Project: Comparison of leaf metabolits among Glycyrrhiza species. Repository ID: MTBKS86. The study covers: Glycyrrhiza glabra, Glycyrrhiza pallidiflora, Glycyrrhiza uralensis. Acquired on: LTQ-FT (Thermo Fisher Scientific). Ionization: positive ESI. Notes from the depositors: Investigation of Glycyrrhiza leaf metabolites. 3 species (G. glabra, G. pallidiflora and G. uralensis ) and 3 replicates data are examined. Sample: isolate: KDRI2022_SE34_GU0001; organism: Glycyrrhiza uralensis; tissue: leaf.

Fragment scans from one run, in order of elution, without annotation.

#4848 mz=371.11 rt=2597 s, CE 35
315.11: 100

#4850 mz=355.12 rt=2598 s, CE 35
299.13: 100

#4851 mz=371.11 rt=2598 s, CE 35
315.08: 100

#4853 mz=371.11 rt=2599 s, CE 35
315.10: 100

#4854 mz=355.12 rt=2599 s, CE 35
299.11: 100

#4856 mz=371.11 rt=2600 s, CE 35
315.10: 100

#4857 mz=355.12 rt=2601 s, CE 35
299.12: 100

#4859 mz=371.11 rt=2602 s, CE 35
315.07: 100

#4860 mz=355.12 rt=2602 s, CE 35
299.11: 100

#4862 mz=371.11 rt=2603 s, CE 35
315.10: 100

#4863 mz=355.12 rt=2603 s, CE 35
299.09: 100

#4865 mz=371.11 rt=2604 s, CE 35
315.10: 100

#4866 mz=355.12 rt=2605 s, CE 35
299.10: 100

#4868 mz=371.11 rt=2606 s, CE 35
315.13: 100

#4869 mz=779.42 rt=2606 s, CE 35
469.25: 8; 551.30: 19; 681.33: 5; 693.33: 100; 761.39: 23

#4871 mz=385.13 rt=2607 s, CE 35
317.10: 44; 329.09: 100; 370.13: 11

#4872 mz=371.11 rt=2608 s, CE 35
315.07: 100

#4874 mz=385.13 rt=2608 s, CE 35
317.08: 44; 329.07: 100; 370.13: 11

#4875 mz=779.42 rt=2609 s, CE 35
469.23: 12; 551.26: 14; 681.37: 5; 693.34: 100; 761.42: 25

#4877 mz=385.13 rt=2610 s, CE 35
317.11: 43; 329.10: 100; 370.14: 12

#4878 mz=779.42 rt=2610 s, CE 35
469.23: 14; 551.30: 13; 681.36: 6; 693.35: 100; 761.46: 25

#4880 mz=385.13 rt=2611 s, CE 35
317.11: 44; 329.11: 100; 370.12: 11

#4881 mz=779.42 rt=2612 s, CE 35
469.25: 15; 551.31: 11; 681.40: 5; 693.35: 100; 695.48: 6; 761.40: 25

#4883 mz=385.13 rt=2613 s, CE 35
314.09: 3; 317.10: 45; 329.12: 100; 370.12: 12

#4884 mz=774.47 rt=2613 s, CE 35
267.23: 10; 269.24: 10; 285.19: 17; 461.22: 39; 465.32: 10; 479.25: 52; 525.39: 37; 541.32: 34; 543.37: 100; 559.32: 37; 623.36: 17; 705.30: 20; 718.32: 10; 756.30: 20

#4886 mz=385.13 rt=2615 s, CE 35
317.06: 41; 329.07: 100; 370.19: 12

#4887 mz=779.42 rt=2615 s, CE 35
469.27: 19; 525.28: 8; 535.34: 4; 551.31: 13; 609.37: 9; 663.35: 4; 677.44: 6; 681.36: 8; 693.36: 100; 695.46: 18; 760.61: 6; 761.42: 33

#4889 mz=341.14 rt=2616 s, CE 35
153.04: 8; 179.04: 46; 189.21: 5; 215.17: 7; 221.11: 5; 267.07: 46; 285.06: 100; 299.12: 5

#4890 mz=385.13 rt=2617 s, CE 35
317.11: 16; 329.11: 100; 370.11: 4

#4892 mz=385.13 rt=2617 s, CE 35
317.07: 6; 329.12: 100

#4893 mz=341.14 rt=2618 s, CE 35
153.11: 8; 179.04: 46; 189.20: 4; 215.13: 7; 221.16: 4; 267.06: 46; 285.14: 100; 299.14: 5

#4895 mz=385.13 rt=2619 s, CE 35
329.07: 100

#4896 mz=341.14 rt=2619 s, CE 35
153.09: 8; 179.04: 46; 189.17: 5; 215.11: 8; 221.11: 4; 267.07: 48; 285.07: 100; 299.19: 6

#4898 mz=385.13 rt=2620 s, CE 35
329.07: 100

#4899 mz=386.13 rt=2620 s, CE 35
329.09: 24; 330.10: 100

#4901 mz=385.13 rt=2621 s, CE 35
329.12: 100

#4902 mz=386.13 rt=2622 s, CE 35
329.13: 23; 330.13: 100

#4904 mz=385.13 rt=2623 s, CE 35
329.12: 100

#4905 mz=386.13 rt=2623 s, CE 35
329.19: 28; 330.13: 100

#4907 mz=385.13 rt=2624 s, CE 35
329.09: 100

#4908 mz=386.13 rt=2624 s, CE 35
329.10: 23; 330.09: 100

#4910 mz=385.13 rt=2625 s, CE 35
329.12: 100

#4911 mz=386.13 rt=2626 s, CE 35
329.22: 29; 330.13: 100

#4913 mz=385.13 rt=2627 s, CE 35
329.10: 100

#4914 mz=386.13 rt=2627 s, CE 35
329.10: 24; 330.10: 100

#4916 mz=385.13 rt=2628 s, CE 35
329.13: 100

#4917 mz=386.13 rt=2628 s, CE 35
329.21: 30; 330.11: 100

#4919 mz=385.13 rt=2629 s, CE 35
329.09: 100

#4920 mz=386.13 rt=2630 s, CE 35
329.16: 24; 330.12: 100

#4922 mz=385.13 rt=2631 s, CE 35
329.11: 100

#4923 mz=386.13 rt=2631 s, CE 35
329.21: 31; 330.12: 100

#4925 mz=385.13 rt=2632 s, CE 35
329.11: 100

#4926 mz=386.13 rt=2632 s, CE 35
329.10: 22; 330.09: 100

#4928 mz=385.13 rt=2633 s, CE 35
329.10: 100

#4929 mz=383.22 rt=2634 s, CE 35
205.15: 4; 271.15: 19; 327.17: 100

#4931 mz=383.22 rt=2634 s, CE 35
191.18: 3; 205.14: 4; 271.16: 19; 315.15: 3; 327.17: 100

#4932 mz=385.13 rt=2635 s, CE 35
329.10: 100

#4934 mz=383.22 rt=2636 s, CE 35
205.16: 4; 271.14: 20; 327.18: 100

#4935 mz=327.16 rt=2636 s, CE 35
137.16: 3; 203.20: 16; 253.14: 4; 257.17: 13; 259.20: 8; 271.12: 100; 281.19: 8; 309.17: 9

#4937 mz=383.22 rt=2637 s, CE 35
205.17: 4; 271.13: 20; 315.24: 3; 327.17: 100
